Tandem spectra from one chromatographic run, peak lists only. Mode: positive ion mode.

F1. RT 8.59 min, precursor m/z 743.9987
peak_list = [(87.0515,4),(99.0865,4),(103.0446,6),(108.0917,4),(115.0807,5),(117.0966,17),(157.1088,8),(157.1266,5),(175.1379,12),(177.1184,2),(186.1302,5),(215.1499,4),(233.1800,6),(255.1640,3),(313.2041,5),(331.2116,4),(361.1879,4),(389.2549,9),(419.2308,4),(438.2945,3),(447.2957,8),(477.2717,5),(496.3296,2),(505.3375,7),(525.3562,2),(535.3099,8),(563.3795,5),(564.3876,3),(593.3503,5),(621.4185,5),(651.3947,6),(679.4642,4),(709.4337,6),(714.9929,3),(737.4979,3),(743.9897,100)]

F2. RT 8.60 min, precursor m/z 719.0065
peak_list = [(81.0771,13),(87.0497,27),(99.0881,22),(101.1035,12),(103.0435,28),(108.0919,25),(115.0805,27),(117.0959,100),(118.0970,11),(137.1133,17),(157.1287,48),(161.0873,20),(175.1384,86),(179.1047,11),(186.1263,19),(215.1487,10),(233.1790,49),(291.2216,10),(313.2049,20),(331.2108,25),(375.2005,12),(389.2559,26),(429.2917,9),(433.2438,29),(447.2951,27),(448.2978,10),(491.2838,26),(505.3430,14),(549.3359,19),(550.3248,12),(563.3762,11),(607.3682,27),(608.3788,11),(621.4225,13),(665.4103,21),(692.4833,11)]

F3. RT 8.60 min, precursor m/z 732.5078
peak_list = [(87.0506,22),(99.0863,20),(103.0440,16),(108.0916,36),(115.0807,17),(117.0967,100),(137.1118,13),(147.0712,12),(157.1278,48),(159.1456,9),(166.1308,10),(175.1374,59),(186.1314,21),(215.1702,13),(233.1812,36),(306.2870,12),(313.2022,14),(361.1869,16),(389.2591,11),(419.2300,25),(447.2942,17),(477.2673,15),(505.3379,29),(535.3130,15),(563.3873,11),(593.3562,14),(621.4279,20),(651.3937,18),(652.3979,9),(679.4514,9),(709.4327,22),(728.8076,8),(728.9662,9),(729.4707,30),(729.9583,11),(729.9932,15)]

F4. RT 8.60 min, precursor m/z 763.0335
peak_list = [(87.0518,13),(99.0841,18),(103.0437,35),(108.0922,26),(115.0806,20),(117.0969,84),(157.1072,32),(157.1270,40),(175.1379,74),(186.1304,20),(215.1534,12),(233.1783,35),(234.1808,16),(244.1711,12),(347.1721,15),(349.2628,13),(389.2527,20),(405.2114,16),(447.2922,24),(463.2443,15),(505.3388,17),(521.2945,15),(563.3742,16),(579.3369,26),(621.4227,12),(637.3669,17),(695.4151,18),(753.4678,24),(754.4613,12),(759.0161,16),(759.4515,13),(759.5193,100),(759.8549,36),(760.0095,44),(760.1938,21),(760.5170,20)]

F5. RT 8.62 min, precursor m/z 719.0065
peak_list = [(59.0546,9),(87.0511,18),(99.0870,29),(101.1020,9),(103.0444,45),(108.0912,38),(115.0810,26),(117.0959,100),(118.1002,11),(131.0761,10),(133.0927,18),(137.1116,18),(157.1255,33),(161.0862,23),(166.1320,12),(175.1382,85),(186.1290,33),(233.1768,47),(277.1701,8),(291.2219,26),(313.2021,23),(331.2101,18),(375.2033,21),(389.2522,32),(390.2557,10),(429.2806,10),(433.2400,18),(447.2971,35),(489.2674,9),(491.2827,25),(492.2914,10),(505.3360,17),(549.3251,26),(607.3696,33),(608.3696,11),(665.4078,30)]

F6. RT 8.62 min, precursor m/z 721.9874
peak_list = [(81.0368,17),(87.0507,34),(89.0656,20),(99.0867,38),(103.0450,53),(108.0925,16),(115.0809,33),(117.0964,100),(133.0927,20),(157.1268,69),(161.0896,26),(175.1375,82),(179.1042,20),(186.1291,38),(233.1783,57),(291.2182,19),(313.2033,43),(331.2137,26),(371.2397,18),(375.2013,37),(389.2547,62),(390.2606,16),(433.2416,42),(434.2425,17),(447.2958,59),(448.3004,21),(491.2829,42),(492.2933,16),(505.3394,35),(549.3267,64),(550.3348,24),(563.3760,20),(607.3674,54),(665.4080,52),(666.4109,22),(692.4800,20)]

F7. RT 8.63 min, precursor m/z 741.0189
peak_list = [(99.0867,46),(103.0449,23),(108.0919,25),(115.0818,24),(117.0966,100),(157.1278,36),(175.1377,84),(186.1286,34),(215.1510,16),(233.1821,38),(313.2090,27),(331.2123,19),(351.2273,18),(380.2501,32),(389.2537,52),(409.2720,34),(438.2947,29),(447.2962,42),(448.2933,16),(467.3154,31),(467.8119,17),(477.2706,16),(496.3304,20),(505.3366,34),(525.3517,22),(525.8496,17),(535.3088,20),(554.3781,24),(563.3797,19),(593.3509,18),(621.4236,23),(651.3925,22),(679.4648,38),(737.5050,55),(737.9947,17),(738.5052,16)]

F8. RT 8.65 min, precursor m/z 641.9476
peak_list = [(87.0526,3),(89.0673,3),(99.0851,5),(115.0801,4),(117.0971,15),(118.1000,2),(157.1096,4),(157.1251,5),(175.1393,11),(177.1183,2),(186.1280,3),(215.1696,2),(233.1803,5),(273.1721,2),(291.2228,3),(313.2043,6),(314.2074,2),(331.2134,6),(371.2417,3),(387.2299,2),(389.2529,16),(390.2592,3),(429.2757,3),(447.2934,13),(448.3006,5),(503.3153,2),(505.2932,3),(505.3358,9),(506.3427,2),(563.3791,9),(564.3863,4),(621.4184,7),(622.4133,3),(640.4270,2),(641.9382,100)]

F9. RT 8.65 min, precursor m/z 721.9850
peak_list = [(87.0520,3),(99.0864,3),(103.0443,6),(115.0805,8),(117.0979,18),(118.1005,3),(131.0760,3),(133.0908,5),(157.1295,6),(159.1422,3),(161.0882,2),(175.1381,11),(179.1047,3),(186.1265,3),(191.1351,2),(215.1637,3),(233.1814,9),(244.1707,3),(255.1651,3),(313.2048,3),(331.2140,3),(375.1969,5),(389.2544,7),(433.2445,6),(447.2982,9),(491.2834,7),(505.3318,5),(521.3305,2),(549.3258,7),(607.3688,3),(608.3755,2),(665.4104,4),(666.4136,3),(695.4520,2),(720.4638,3),(721.9749,100)]

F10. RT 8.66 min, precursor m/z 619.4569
peak_list = [(87.0503,61),(89.0677,28),(99.0870,34),(108.0926,47),(115.0795,28),(117.0977,70),(133.0918,100),(144.0823,56),(157.1272,59),(175.1371,93),(177.1209,43),(233.1807,49),(255.1578,28),(313.1986,21),(331.2140,32),(371.2337,22),(389.2483,35),(447.2978,74),(455.7769,24),(455.9907,25),(477.9900,32),(481.2603,25),(484.2994,21),(491.3045,21),(505.3438,55),(513.8201,22),(539.2982,40),(540.0107,95),(542.3430,23),(558.0179,48),(563.3840,21),(597.3488,44)]

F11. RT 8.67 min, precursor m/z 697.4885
peak_list = [(81.0379,16),(87.0511,16),(89.0676,26),(99.0865,29),(101.1022,14),(108.0908,19),(115.0798,37),(117.0608,35),(117.0968,100),(133.0924,26),(144.0853,13),(157.1079,21),(157.1279,39),(175.1001,15),(175.1386,82),(177.1175,25),(186.1286,15),(215.1536,13),(233.1787,36),(234.1807,15),(291.2190,19),(313.2001,27),(331.2134,13),(371.2363,13),(389.2117,26),(389.2536,37),(447.2589,28),(447.2970,27),(505.3021,26),(505.3378,21),(563.3383,20),(565.3436,14),(621.3795,24),(621.4192,22),(670.4628,17),(679.4316,31)]

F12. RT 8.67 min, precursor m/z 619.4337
peak_list = [(87.0505,36),(89.0639,15),(99.0874,26),(115.0804,31),(117.0968,100),(133.0910,26),(144.0850,27),(157.1262,23),(175.1384,53),(177.1170,29),(221.1453,18),(233.1776,21),(255.1584,18),(261.1539,18),(313.2019,38),(331.2158,17),(371.2407,21),(389.2537,43),(393.9715,26),(447.2957,47),(448.3011,19),(455.2821,16),(455.9851,27),(475.9971,17),(477.9968,37),(481.2604,29),(482.2675,17),(505.3341,46),(539.3064,22),(540.0102,98),(542.3336,29),(558.0135,22),(563.3796,25),(597.3507,23),(619.4375,20)]

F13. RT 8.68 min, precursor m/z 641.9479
peak_list = [(99.0871,2),(117.0970,16),(157.1099,5),(175.1374,6),(177.1188,5),(186.1305,2),(233.1804,7),(313.1944,3),(331.2135,6),(371.2430,4),(387.2375,2),(389.2518,10),(390.2628,3),(403.2304,2),(429.2815,2),(447.2954,11),(448.2945,2),(449.3009,2),(461.2789,2),(487.3226,3),(501.3440,2),(503.3223,2),(505.3375,9),(506.3472,2),(563.3771,8),(564.3776,3),(593.3867,2),(621.4187,8),(622.4186,3),(639.4050,3),(640.0906,2),(640.4121,6),(641.9408,100)]

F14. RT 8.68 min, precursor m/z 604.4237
peak_list = [(87.0506,22),(99.0872,17),(108.0924,21),(115.0806,31),(117.0960,100),(131.0766,17),(133.0921,60),(137.1123,21),(157.1258,21),(175.1385,25),(177.1197,15),(186.1298,17),(210.1239,15),(233.1768,28),(313.2029,32),(331.2122,15),(369.3581,23),(371.2438,23),(389.2535,49),(404.2380,20),(429.2930,19),(437.2433,39),(447.2944,67),(448.2978,17),(462.2839,19),(462.7853,26),(495.2798,37),(505.3386,40),(553.3258,27),(563.3814,26),(564.3800,16),(578.3647,30)]

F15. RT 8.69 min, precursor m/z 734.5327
peak_list = [(87.0501,13),(99.0859,33),(108.0921,25),(115.0817,46),(117.0970,100),(131.0759,16),(137.1147,11),(157.1080,16),(157.1296,26),(166.1346,10),(175.1373,49),(177.1188,13),(186.1277,15),(233.1781,32),(249.1718,10),(255.1623,13),(291.2220,13),(313.2015,15),(331.2121,19),(351.2277,11),(389.2520,41),(403.2318,11),(409.2738,16),(438.2927,10),(447.2947,38),(467.3117,14),(496.3307,11),(505.3307,24),(506.3380,14),(525.3575,13),(563.3806,24),(603.4158,10),(621.4162,18),(637.4153,11),(679.4632,23),(732.4699,11)]

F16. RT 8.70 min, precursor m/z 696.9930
peak_list = [(87.0505,23),(89.0675,10),(99.0866,32),(108.0916,20),(115.0792,19),(117.0601,25),(117.0966,100),(133.0915,20),(157.1089,21),(157.1283,28),(175.1012,17),(175.1379,59),(176.1445,14),(186.1287,21),(233.1804,28),(255.1580,15),(306.2838,11),(313.1635,10),(313.2026,13),(331.1794,12),(331.2116,10),(371.2122,10),(371.2401,11),(389.2541,37),(447.2636,37),(447.2928,35),(448.2593,15),(505.2963,44),(505.3344,23),(506.3414,10),(563.3401,31),(621.3816,26),(670.4573,21),(670.9576,16),(679.4269,31),(693.4691,10)]

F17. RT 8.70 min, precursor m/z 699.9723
peak_list = [(81.0375,2),(87.0501,2),(89.0657,3),(99.0854,2),(115.0815,4),(117.0604,4),(117.0964,10),(133.0880,2),(157.1087,4),(157.1271,3),(175.1373,9),(186.1291,5),(197.1177,2),(215.1498,2),(233.1796,5),(255.1575,2),(313.2029,4),(331.1716,2),(331.2079,2),(371.2407,3),(389.2146,5),(389.2535,6),(447.2633,5),(447.2944,7),(448.2667,2),(505.2982,6),(563.3484,6),(619.3761,2),(621.3795,5),(622.4130,2),(661.4564,2),(670.4586,3),(670.9617,2),(679.4283,5),(680.4289,2),(699.9631,100)]

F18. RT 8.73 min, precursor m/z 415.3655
peak_list = [(151.0807,100),(152.0846,13),(177.0953,9),(191.1116,22),(205.1266,7)]

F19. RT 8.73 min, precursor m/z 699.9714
peak_list = [(99.0874,6),(108.0910,2),(115.0805,6),(117.0611,6),(117.0963,21),(157.1114,6),(157.1269,5),(175.1375,9),(186.1299,4),(233.1791,7),(234.1830,2),(306.2785,4),(313.2040,4),(331.1753,2),(331.2110,3),(371.2059,2),(389.2215,7),(389.2533,9),(390.2599,3),(447.2553,5),(447.2996,6),(448.2637,3),(505.2995,6),(505.3381,7),(506.3358,2),(563.3445,6),(563.3793,4),(564.3394,2),(621.3952,7),(639.7498,2),(651.4338,2),(670.4579,4),(670.9486,2),(679.4340,4),(698.4364,2),(699.9631,100)]

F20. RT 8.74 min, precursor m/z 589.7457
peak_list = [(87.0516,43),(89.0648,27),(99.0849,38),(103.0434,27),(115.0821,28),(117.0975,100),(133.0925,59),(144.0789,21),(157.1231,19),(175.1390,75),(177.1180,37),(233.1808,43),(313.2037,41),(331.2146,41),(353.2152,26),(371.2375,19),(389.2543,59),(390.2627,28),(393.2165,36),(411.2485,30),(440.2707,38),(447.2935,79),(448.3015,32),(451.2530,39),(469.2878,22),(498.3101,25),(498.8091,40),(505.3384,36),(509.2935,29),(563.3758,36),(564.3830,21),(567.3386,70),(568.3355,27),(587.5486,27)]

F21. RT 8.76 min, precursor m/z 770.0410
peak_list = [(87.0506,16),(99.0859,24),(103.0454,40),(108.0923,25),(115.0822,25),(117.0970,100),(137.1123,8),(147.0705,14),(157.1085,26),(157.1277,33),(175.1376,61),(186.1297,23),(205.1130,24),(215.1593,11),(233.1813,29),(244.1658,9),(291.2209,14),(313.1998,11),(331.2150,13),(361.1865,14),(389.2525,24),(419.2281,18),(447.3013,21),(448.3019,8),(477.2707,12),(505.3343,21),(535.3094,17),(563.3819,8),(593.3549,21),(621.4209,8),(651.3942,17),(679.4688,8),(709.4337,17),(710.4401,10),(767.4877,28),(768.4749,12)]

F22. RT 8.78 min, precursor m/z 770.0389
peak_list = [(87.0509,18),(99.0867,13),(101.1022,12),(103.0443,24),(108.0917,31),(115.0809,50),(117.0964,81),(147.0706,15),(157.1280,53),(172.0997,22),(175.1386,100),(176.1421,13),(177.1199,13),(186.1286,57),(205.1125,24),(233.1805,32),(263.1477,11),(313.1999,27),(361.1878,19),(389.2569,35),(419.2280,22),(447.2958,46),(477.2711,28),(505.3339,30),(535.3101,25),(563.3817,27),(593.3544,32),(621.4210,17),(651.3926,35),(679.4571,12),(709.4410,31),(710.4385,17),(766.4983,11),(767.0315,12),(767.4836,29),(768.4791,18)]

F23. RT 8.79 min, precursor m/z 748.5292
peak_list = [(81.0380,11),(87.0491,13),(99.0873,28),(103.0458,31),(115.0822,15),(117.0971,69),(133.0909,11),(137.1123,12),(157.1266,34),(175.1370,63),(177.1212,11),(186.1313,13),(233.1808,29),(291.2185,9),(313.2039,12),(331.2096,12),(371.2442,13),(375.2006,13),(389.2559,34),(433.2446,22),(447.2943,25),(491.2841,22),(505.3343,25),(549.3265,26),(563.3757,14),(607.3676,29),(621.4203,12),(665.4113,21),(679.4680,14),(723.4572,24),(744.8494,65),(745.1805,100),(745.5159,95),(745.8503,29),(746.1890,13),(746.5144,13)]

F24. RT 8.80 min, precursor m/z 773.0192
peak_list = [(87.0509,3),(99.0862,3),(103.0442,6),(108.0911,3),(115.0820,7),(117.0967,26),(118.0992,3),(157.1090,8),(157.1275,6),(175.1380,13),(177.1193,3),(186.1301,7),(215.1456,4),(233.1797,6),(313.1995,3),(331.2109,3),(387.2337,2),(389.2539,7),(419.2262,6),(447.2961,10),(448.2971,3),(477.2740,5),(505.3384,5),(535.3102,5),(563.3809,4),(593.3520,4),(621.4200,4),(651.3925,5),(652.4026,2),(679.4709,3),(709.4385,7),(710.4421,4),(767.4826,7),(768.4826,3),(771.5042,6),(773.0095,100)]

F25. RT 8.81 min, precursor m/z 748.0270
peak_list = [(87.0496,11),(99.0872,13),(103.0451,11),(108.0915,10),(115.0805,12),(117.0970,36),(133.0932,6),(137.1117,10),(157.1073,11),(157.1268,20),(161.0859,7),(175.1374,40),(186.1270,6),(219.1281,6),(233.1789,16),(291.2204,9),(313.2002,7),(331.2124,9),(375.2031,10),(389.2567,18),(433.2422,11),(447.2939,14),(491.2896,11),(505.3336,15),(549.3306,13),(563.3729,8),(607.3737,10),(665.4088,12),(679.4611,6),(721.4965,6),(723.4521,16),(744.8475,73),(745.1839,100),(745.5189,43),(745.8489,32),(746.1884,11)]

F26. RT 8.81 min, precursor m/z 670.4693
peak_list = [(87.0504,13),(89.0678,13),(99.0868,15),(115.0813,16),(117.0961,88),(133.0918,13),(157.1121,28),(175.1372,70),(186.1299,33),(215.1491,18),(233.1797,34),(255.1606,17),(291.2238,11),(313.2023,46),(314.2068,12),(331.2126,43),(371.2429,32),(389.2558,100),(390.2560,18),(429.2799,12),(445.2799,12),(447.2968,72),(448.2994,20),(505.3369,72),(506.3395,32),(545.3695,16),(561.3615,23),(563.3793,68),(564.3802,20),(603.4182,13),(621.4194,42),(622.4218,15),(667.7305,12)]

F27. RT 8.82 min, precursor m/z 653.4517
peak_list = [(87.0498,18),(89.0654,29),(99.0866,53),(108.0923,18),(115.0813,44),(117.0960,100),(133.0907,52),(144.0815,20),(157.1286,30),(175.1393,76),(177.1151,33),(233.1805,37),(313.2009,23),(389.2558,49),(447.2939,54),(448.2746,25),(448.2939,28),(505.3454,26),(506.3202,15),(525.2834,25),(526.2968,15),(535.3274,18),(563.3839,38),(564.3475,16),(564.3797,17),(565.3728,17),(583.3215,38),(584.3350,16),(593.3837,23),(609.4041,18),(621.4174,27),(622.4300,15),(641.3688,34),(642.3743,16),(651.4166,20)]

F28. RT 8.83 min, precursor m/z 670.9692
peak_list = [(81.0371,2),(87.0488,3),(99.0860,4),(103.0445,2),(115.0814,2),(117.0971,14),(118.1009,2),(131.0759,1),(157.1098,5),(157.1239,4),(175.1368,11),(186.1309,3),(197.1200,1),(215.1482,1),(233.1789,5),(255.1625,2),(313.2013,4),(331.2124,8),(371.2460,2),(387.2420,1),(389.2521,15),(390.2615,4),(447.2962,13),(448.2946,3),(487.3296,2),(505.3361,14),(506.3377,4),(561.3633,2),(563.3790,10),(564.3768,3),(619.3961,2),(621.4197,9),(622.4250,3),(669.4373,8),(670.9603,100)]

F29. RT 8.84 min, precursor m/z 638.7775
peak_list = [(87.0493,21),(89.0666,31),(115.0800,31),(117.0969,100),(118.0997,25),(133.0920,50),(157.1290,46),(175.1396,77),(177.1174,38),(233.1791,22),(313.1915,18),(331.2138,39),(371.2398,22),(389.2551,44),(390.2607,21),(437.2377,20),(447.2979,89),(459.2769,20),(481.2665,34),(484.2987,23),(505.3362,80),(506.3399,23),(539.3093,50),(540.3126,25),(542.3346,27),(563.3741,39),(597.3495,57),(598.3422,32),(600.3900,20),(600.8787,17),(621.4220,21)]

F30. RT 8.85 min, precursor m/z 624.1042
peak_list = [(87.0505,6),(117.0965,14),(133.0923,6),(144.0825,4),(175.1366,5),(177.1157,4),(389.2554,6),(505.3363,5),(540.0089,10),(563.3826,4),(611.3639,5),(621.4225,5),(622.0309,100)]

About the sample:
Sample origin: Mus musculus
Instrument: impact
This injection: health: healthy; latitude and longitude as deposited: 32.84 N, 117.26 W; material: feces; time: day 64 post-infection; treatment: uninfected control; extract: 50% methanol; method: LC-MS C18 positive ESI, maXis Impact; infection phase: post
MassIVE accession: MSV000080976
